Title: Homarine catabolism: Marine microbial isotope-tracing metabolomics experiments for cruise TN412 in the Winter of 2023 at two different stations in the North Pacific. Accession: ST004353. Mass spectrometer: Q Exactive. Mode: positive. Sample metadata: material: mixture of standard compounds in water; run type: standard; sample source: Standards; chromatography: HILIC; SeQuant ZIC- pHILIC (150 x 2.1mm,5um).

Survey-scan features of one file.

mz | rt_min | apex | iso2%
296.046 | 0.97 | 8.6e6 | -
339.265 | 0.97 | 3.2e5 | -
297.050 | 1.23 | 3.6e5 | -
64.017 | 1.26 | 5.4e5 | -
72.081 | 1.33 | 8.7e5 | -
432.118 | 1.43 | 5.7e5 | 14
437.074 | 1.43 | 4.4e5 | -
460.150 | 1.43 | 3.6e5 | 15
96.081 | 1.43 | 3.6e5 | -
118.087 | 1.46 | 7.6e5 | -
87.045 | 1.46 | 4.4e5 | -
352.233 | 1.52 | 1.5e6 | -
380.265 | 1.53 | 7.5e5 | -
220.118 | 1.53 | 5.8e5 | -
248.149 | 1.55 | 3.5e5 | -
101.060 | 1.56 | 1.5e6 | -
234.134 | 1.56 | 7.4e5 | -
264.181 | 1.58 | 4.0e5 | -
224.186 | 1.59 | 6.7e5 | -
221.185 | 1.59 | 3.5e5 | -
207.159 | 1.61 | 1.4e6 | -
130.086 | 1.63 | 5.9e5 | -
252.217 | 1.63 | 3.8e5 | -
308.207 | 1.64 | 2.2e6 | -
159.102 | 1.64 | 1.0e6 | -
364.197 | 1.64 | 9.9e5 | -
118.087 | 1.64 | 8.1e5 | -
217.107 | 1.64 | 5.4e5 | 8
218.102 | 1.64 | 5.1e5 | -
163.133 | 1.64 | 4.5e5 | -
285.131 | 1.64 | 3.4e5 | -
204.087 | 1.66 | 5.3e6 | 1
260.165 | 1.66 | 3.3e6 | 23
232.118 | 1.66 | 2.4e6 | -
239.089 | 1.66 | 3.4e5 | -
225.196 | 1.66 | 3.4e5 | -
280.176 | 1.67 | 3.1e5 | -
116.071 | 1.69 | 3.3e5 | -
84.045 | 1.69 | 3.3e5 | -
87.045 | 1.73 | 1.4e6 | -
85.029 | 1.73 | 8.2e5 | -
133.086 | 1.73 | 6.6e5 | -
131.070 | 1.73 | 6.4e5 | -
260.150 | 1.73 | 5.3e5 | -
294.191 | 1.75 | 5.0e6 | 2
115.076 | 1.75 | 1.5e6 | -
145.086 | 1.75 | 1.2e6 | -
223.125 | 1.75 | 1.2e6 | -
350.181 | 1.75 | 9.9e5 | -
271.115 | 1.75 | 8.6e5 | -
203.092 | 1.75 | 3.1e5 | -
217.078 | 1.76 | 3.9e5 | -
278.160 | 1.79 | 3.1e6 | 2
255.084 | 1.79 | 7.8e5 | -
250.129 | 1.79 | 6.3e5 | -
233.102 | 1.79 | 5.4e5 | -
327.031 | 1.81 | 1.0e6 | 10
305.049 | 1.81 | 8.1e5 | 8
138.167 | 1.81 | 5.5e5 | -
137.164 | 1.82 | 7.3e6 | -
133.139 | 1.82 | 2.1e6 | 1
292.139 | 1.82 | 5.6e5 | -
134.145 | 1.82 | 4.4e5 | -
320.171 | 1.84 | 1.2e6 | 3
98.072 | 1.84 | 5.1e5 | -
73.077 | 1.84 | 4.2e5 | -
246.134 | 1.92 | 4.9e5 | -
87.045 | 1.92 | 4.1e5 | -
280.176 | 1.93 | 2.4e6 | 2
257.100 | 1.93 | 4.6e5 | -
117.055 | 1.93 | 3.7e5 | -
98.072 | 1.96 | 1.2e6 | -
112.087 | 1.96 | 5.0e5 | -
101.071 | 1.96 | 4.0e5 | -
73.077 | 1.96 | 3.7e5 | -
85.077 | 1.96 | 3.6e5 | -
140.082 | 1.96 | 3.1e5 | -
264.144 | 1.99 | 1.9e6 | -
101.060 | 1.99 | 1.4e6 | -
236.113 | 1.99 | 6.6e5 | -
241.068 | 2.01 | 7.4e5 | -
223.200 | 2.01 | 4.4e5 | -
219.086 | 2.01 | 4.1e5 | -
80.050 | 2.02 | 5.2e5 | -
74.061 | 2.04 | 3.7e5 | -
278.160 | 2.08 | 2.2e6 | 3
85.029 | 2.08 | 7.5e5 | -
131.070 | 2.08 | 6.0e5 | -
322.186 | 2.11 | 4.5e5 | -
334.150 | 2.13 | 1.6e6 | -
114.092 | 2.13 | 5.2e5 | -
148.097 | 2.13 | 4.4e5 | -
306.118 | 2.14 | 6.4e5 | -
83.061 | 2.16 | 7.0e5 | -
223.200 | 2.19 | 7.2e5 | -
118.032 | 2.25 | 4.0e6 | 5
276.144 | 2.25 | 2.4e6 | -
112.087 | 2.25 | 2.2e6 | -
90.038 | 2.25 | 2.2e6 | 4
248.113 | 2.25 | 2.0e6 | -
98.072 | 2.25 | 1.9e6 | -
97.077 | 2.25 | 1.4e6 | -
122.072 | 2.25 | 9.4e5 | -
110.072 | 2.25 | 9.0e5 | -
231.087 | 2.25 | 7.8e5 | -
151.098 | 2.25 | 7.0e5 | -
140.082 | 2.25 | 4.8e5 | -
125.082 | 2.25 | 4.2e5 | -
109.076 | 2.25 | 3.5e5 | -
113.060 | 2.25 | 3.2e5 | -
318.155 | 2.25 | 3.1e5 | -
192.991 | 2.27 | 2.3e6 | -
298.955 | 2.27 | 3.6e5 | -
232.983 | 2.27 | 3.5e5 | -
264.144 | 2.28 | 8.4e6 | -
191.029 | 2.28 | 3.5e6 | -
85.029 | 2.28 | 3.1e6 | -
134.081 | 2.28 | 2.1e6 | -
231.022 | 2.28 | 2.0e6 | -
241.068 | 2.28 | 1.8e6 | -
117.055 | 2.28 | 1.6e6 | -
73.077 | 2.28 | 9.2e5 | -
296.994 | 2.28 | 6.2e5 | -
236.113 | 2.28 | 5.9e5 | -
101.071 | 2.28 | 5.6e5 | -
120.066 | 2.28 | 5.3e5 | -
211.058 | 2.30 | 3.0e6 | -
247.167 | 2.30 | 1.7e6 | -
124.087 | 2.30 | 1.2e6 | -
239.139 | 2.30 | 1.1e6 | -
221.185 | 2.30 | 9.2e5 | -
233.040 | 2.30 | 6.6e5 | -
129.055 | 2.30 | 3.2e5 | -
87.045 | 2.31 | 4.2e6 | -
206.102 | 2.31 | 4.1e6 | -
234.134 | 2.31 | 2.9e6 | -
189.076 | 2.31 | 1.4e6 | -
103.039 | 2.31 | 5.8e5 | -
234.097 | 2.31 | 5.6e5 | -
115.076 | 2.31 | 4.7e5 | -
171.065 | 2.31 | 4.5e5 | -
262.129 | 2.31 | 3.4e5 | -
220.082 | 2.36 | 4.5e5 | -
118.087 | 2.37 | 1.1e6 | -
298.097 | 2.39 | 3.9e6 | 4
104.071 | 2.39 | 6.6e5 | -
73.077 | 2.54 | 4.8e6 | -
98.072 | 2.54 | 4.2e6 | -
101.071 | 2.54 | 2.5e6 | -
97.077 | 2.54 | 1.7e6 | -
87.092 | 2.54 | 1.7e6 | -
274.910 | 2.54 | 1.3e6 | -
140.082 | 2.54 | 1.2e6 | -
124.087 | 2.54 | 1.1e6 | -
110.072 | 2.54 | 1.0e6 | -
83.061 | 2.54 | 1.0e6 | -
122.072 | 2.54 | 9.1e5 | -
111.092 | 2.54 | 7.7e5 | -
151.098 | 2.54 | 7.5e5 | -
102.067 | 2.54 | 7.5e5 | -
85.077 | 2.54 | 7.3e5 | -
154.098 | 2.54 | 7.0e5 | -
136.087 | 2.54 | 6.0e5 | -
125.082 | 2.54 | 5.8e5 | -
340.882 | 2.54 | 5.3e5 | -
117.066 | 2.54 | 5.1e5 | -
84.056 | 2.54 | 4.7e5 | -
139.098 | 2.54 | 4.7e5 | -
296.918 | 2.54 | 4.5e5 | -
89.072 | 2.54 | 4.4e5 | -
99.056 | 2.54 | 4.2e5 | -
95.061 | 2.54 | 4.2e5 | -
115.087 | 2.54 | 4.0e5 | -
126.066 | 2.54 | 3.9e5 | -
103.087 | 2.54 | 3.7e5 | -
128.082 | 2.54 | 3.7e5 | -
181.109 | 2.54 | 3.5e5 | -
113.071 | 2.54 | 3.5e5 | -
125.071 | 2.54 | 3.4e5 | -
75.056 | 2.54 | 3.3e5 | -
127.087 | 2.54 | 3.3e5 | -
166.098 | 2.54 | 3.2e5 | -
165.114 | 2.54 | 3.1e5 | -
83.061 | 2.68 | 5.6e5 | -
104.071 | 2.77 | 5.1e5 | -
127.050 | 2.80 | 7.7e5 | -
105.055 | 2.91 | 3.2e5 | -
213.073 | 2.99 | 7.0e5 | -
287.062 | 2.99 | 4.5e5 | -
83.061 | 3.02 | 6.2e5 | -
98.072 | 3.08 | 7.0e5 | -
73.077 | 3.08 | 6.5e5 | -
112.087 | 3.08 | 3.9e5 | -
101.071 | 3.08 | 3.7e5 | -
83.061 | 3.17 | 6.0e5 | -
104.071 | 3.26 | 5.1e5 | -
81.045 | 3.42 | 4.4e5 | -
140.082 | 3.43 | 4.0e7 | -
85.029 | 3.43 | 3.1e5 | -
141.079 | 3.45 | 4.4e5 | -
118.065 | 3.67 | 2.3e6 | -
121.065 | 3.69 | 1.2e7 | -
103.055 | 3.69 | 1.2e6 | -
91.055 | 3.69 | 1.0e6 | -
93.070 | 3.72 | 4.8e5 | -
581.219 | 3.73 | 4.1e5 | -
166.123 | 3.75 | 6.9e7 | -
122.068 | 3.75 | 1.1e6 | -
91.055 | 3.75 | 9.4e5 | -
92.037 | 3.76 | 9.8e5 | -
93.070 | 3.76 | 4.7e5 | -
167.120 | 3.76 | 3.1e5 | -
105.055 | 3.83 | 3.6e5 | -
253.106 | 3.88 | 6.1e5 | -
136.062 | 3.91 | 1.2e7 | -
104.071 | 3.91 | 6.2e5 | -
252.109 | 3.92 | 4.3e7 | 1
83.061 | 4.00 | 6.7e5 | -
113.116 | 4.12 | 4.3e6 | -
98.072 | 4.36 | 1.8e6 | -
73.077 | 4.36 | 6.5e5 | -
112.087 | 4.36 | 6.5e5 | -
101.071 | 4.36 | 5.3e5 | -
250.988 | 4.42 | 7.2e6 | -
265.004 | 4.42 | 4.7e5 | -
104.071 | 4.44 | 6.7e5 | -
83.061 | 4.45 | 5.9e5 | -
272.970 | 4.45 | 4.4e5 | -
118.087 | 4.61 | 9.5e5 | -
124.087 | 4.61 | 3.2e5 | -
114.092 | 4.64 | 4.1e5 | -
137.046 | 4.78 | 2.2e6 | -
268.014 | 4.93 | 4.9e5 | -
104.071 | 5.00 | 8.1e5 | -
232.154 | 5.20 | 3.9e7 | 1
104.071 | 5.20 | 7.5e5 | -
386.042 | 5.31 | 1.2e6 | -
521.097 | 5.31 | 4.5e5 | -
137.059 | 5.32 | 1.7e6 | -
136.062 | 5.34 | 9.6e7 | -
119.035 | 5.34 | 6.9e5 | -
92.037 | 5.35 | 1.1e6 | -
118.087 | 5.43 | 9.1e5 | -
172.884 | 5.46 | 3.1e5 | -
136.048 | 5.70 | 1.3e6 | -
95.086 | 5.72 | 5.1e6 | -
227.125 | 5.75 | 1.7e6 | -
114.066 | 5.76 | 6.7e7 | -
112.112 | 5.76 | 5.5e7 | -
115.064 | 5.76 | 7.5e5 | -
364.047 | 5.76 | 6.4e5 | -
98.072 | 5.79 | 9.2e5 | -
112.087 | 5.79 | 4.2e5 | -
73.077 | 5.79 | 4.1e5 | -
124.087 | 5.79 | 3.9e5 | -
136.994 | 5.91 | 8.7e5 | -
276.196 | 6.11 | 8.0e5 | -
338.342 | 6.13 | 1.1e6 | -
83.061 | 6.26 | 7.7e5 | -
239.139 | 6.43 | 7.7e5 | -
60.082 | 6.45 | 7.4e5 | -
114.092 | 6.45 | 3.9e5 | -
61.040 | 6.57 | 7.8e6 | -
247.167 | 6.59 | 4.6e5 | -
96.089 | 6.71 | 3.2e5 | -
218.139 | 6.72 | 4.2e7 | -
83.061 | 6.72 | 7.8e5 | -
84.045 | 6.72 | 4.7e5 | -
124.087 | 6.72 | 3.6e5 | -
85.029 | 6.72 | 3.4e5 | -
61.040 | 6.81 | 4.8e5 | -
98.072 | 7.03 | 8.5e5 | -
83.061 | 7.03 | 5.1e5 | -
73.077 | 7.03 | 4.2e5 | -
88.076 | 7.03 | 3.9e5 | -
112.087 | 7.03 | 3.3e5 | -
168.985 | 7.18 | 4.0e5 | -
147.003 | 7.23 | 5.9e5 | -
271.017 | 7.25 | 3.6e5 | -
102.055 | 7.29 | 4.6e6 | -
84.045 | 7.29 | 3.7e6 | -
186.076 | 7.29 | 2.1e6 | -
98.072 | 7.29 | 8.3e5 | -
73.077 | 7.29 | 5.7e5 | -
112.087 | 7.29 | 5.0e5 | -
101.071 | 7.29 | 3.4e5 | -
144.102 | 7.37 | 1.6e7 | -
128.070 | 7.37 | 6.6e5 | -
118.087 | 7.43 | 1.4e6 | -
127.073 | 7.51 | 1.2e8 | -
128.070 | 7.51 | 2.8e6 | -
118.065 | 7.51 | 1.3e6 | -
85.051 | 7.51 | 6.7e5 | -
229.122 | 7.51 | 6.2e5 | -
503.119 | 7.51 | 3.1e5 | -
206.046 | 7.54 | 5.4e6 | 5
310.129 | 7.54 | 4.3e6 | 1
184.064 | 7.55 | 4.5e7 | 4
377.053 | 7.55 | 1.1e6 | -
104.107 | 7.57 | 1.8e6 | -
389.102 | 7.57 | 6.5e5 | -
338.161 | 7.57 | 3.9e5 | -
242.117 | 7.57 | 3.4e5 | -
222.020 | 7.58 | 4.3e5 | -
98.072 | 7.85 | 6.0e6 | -
73.077 | 7.85 | 5.6e6 | -
112.087 | 7.85 | 5.3e6 | -
128.954 | 7.85 | 3.0e6 | -
218.139 | 7.85 | 2.9e6 | -
140.082 | 7.85 | 2.5e6 | -
101.071 | 7.85 | 2.2e6 | -
110.072 | 7.85 | 2.2e6 | -
122.072 | 7.85 | 1.8e6 | -
124.087 | 7.85 | 1.8e6 | -
118.087 | 7.85 | 1.7e6 | -
136.062 | 7.85 | 1.4e6 | -
114.066 | 7.85 | 1.2e6 | -
87.092 | 7.85 | 9.5e5 | -
95.061 | 7.85 | 9.3e5 | -
62.982 | 7.85 | 9.3e5 | -
85.077 | 7.85 | 8.5e5 | -
84.056 | 7.85 | 7.8e5 | -
99.056 | 7.85 | 6.7e5 | -
165.114 | 7.85 | 6.3e5 | -
125.071 | 7.85 | 5.9e5 | -
125.082 | 7.85 | 5.9e5 | -
113.071 | 7.85 | 5.7e5 | -
166.098 | 7.85 | 5.0e5 | -
86.061 | 7.85 | 4.5e5 | -
232.119 | 7.85 | 4.1e5 | -
94.066 | 7.85 | 4.1e5 | -
207.124 | 7.85 | 4.0e5 | -
111.056 | 7.85 | 3.7e5 | -
75.056 | 7.85 | 3.3e5 | -
179.005 | 7.88 | 1.3e8 | -
62.061 | 7.88 | 4.6e5 | -
98.072 | 7.94 | 1.4e6 | -
73.077 | 7.94 | 1.2e6 | -
112.087 | 7.94 | 8.8e5 | -
101.071 | 7.94 | 4.6e5 | -
110.072 | 7.94 | 4.6e5 | -
97.077 | 7.94 | 4.1e5 | -
114.067 | 7.94 | 3.2e5 | -
86.097 | 7.99 | 2.7e6 | -
132.102 | 8.00 | 6.6e6 | -
118.065 | 8.00 | 1.3e6 | -
104.053 | 8.02 | 5.1e5 | -
123.041 | 8.02 | 4.6e5 | -
171.113 | 8.04 | 2.2e6 | -
204.123 | 8.05 | 8.9e7 | 1
85.029 | 8.05 | 7.8e5 | 14
130.050 | 8.08 | 4.5e5 | -
150.058 | 8.10 | 9.0e6 | 4
133.032 | 8.10 | 2.1e6 | 5
234.077 | 8.14 | 2.4e6 | -
217.986 | 8.14 | 4.8e5 | -
118.065 | 8.20 | 1.3e6 | -
130.050 | 8.20 | 8.4e5 | -
194.085 | 8.25 | 4.6e5 | -
102.128 | 8.29 | 6.2e5 | -
137.046 | 8.37 | 1.6e7 | -
291.070 | 8.37 | 7.6e6 | 1
269.088 | 8.37 | 3.4e6 | -
307.044 | 8.37 | 4.9e5 | -
332.097 | 8.37 | 3.1e5 | -
190.107 | 8.44 | 6.0e5 | -
114.092 | 8.48 | 4.0e5 | -
148.060 | 8.49 | 4.6e5 | -
118.065 | 8.55 | 1.3e6 | -
138.055 | 8.60 | 1.5e7 | -
266.124 | 8.65 | 2.4e6 | -
61.040 | 8.74 | 3.7e5 | -
62.982 | 8.74 | 3.5e5 | -
112.087 | 8.83 | 4.9e5 | -
110.072 | 8.83 | 3.4e5 | -
118.065 | 8.87 | 1.2e6 | -
93.045 | 8.95 | 1.7e6 | -
354.051 | 8.95 | 3.6e5 | -
104.071 | 8.96 | 5.3e7 | -
73.077 | 8.98 | 8.5e6 | -
98.072 | 8.98 | 5.9e6 | -
128.954 | 8.98 | 5.7e6 | -
112.087 | 8.98 | 5.4e6 | -
101.071 | 8.98 | 3.0e6 | -
179.005 | 8.98 | 2.9e6 | -
204.123 | 8.98 | 2.8e6 | -
97.077 | 8.98 | 2.5e6 | -
140.082 | 8.98 | 2.2e6 | -
110.072 | 8.98 | 1.6e6 | -
62.982 | 8.98 | 1.6e6 | -
124.087 | 8.98 | 1.4e6 | -
83.061 | 8.98 | 1.2e6 | -
122.071 | 8.98 | 1.1e6 | -
87.092 | 8.98 | 1.1e6 | -
95.061 | 8.98 | 1.0e6 | -
114.066 | 8.98 | 9.3e5 | -
85.077 | 8.98 | 9.2e5 | -
99.056 | 8.98 | 6.9e5 | -
75.056 | 8.98 | 6.4e5 | -
84.056 | 8.98 | 6.3e5 | -
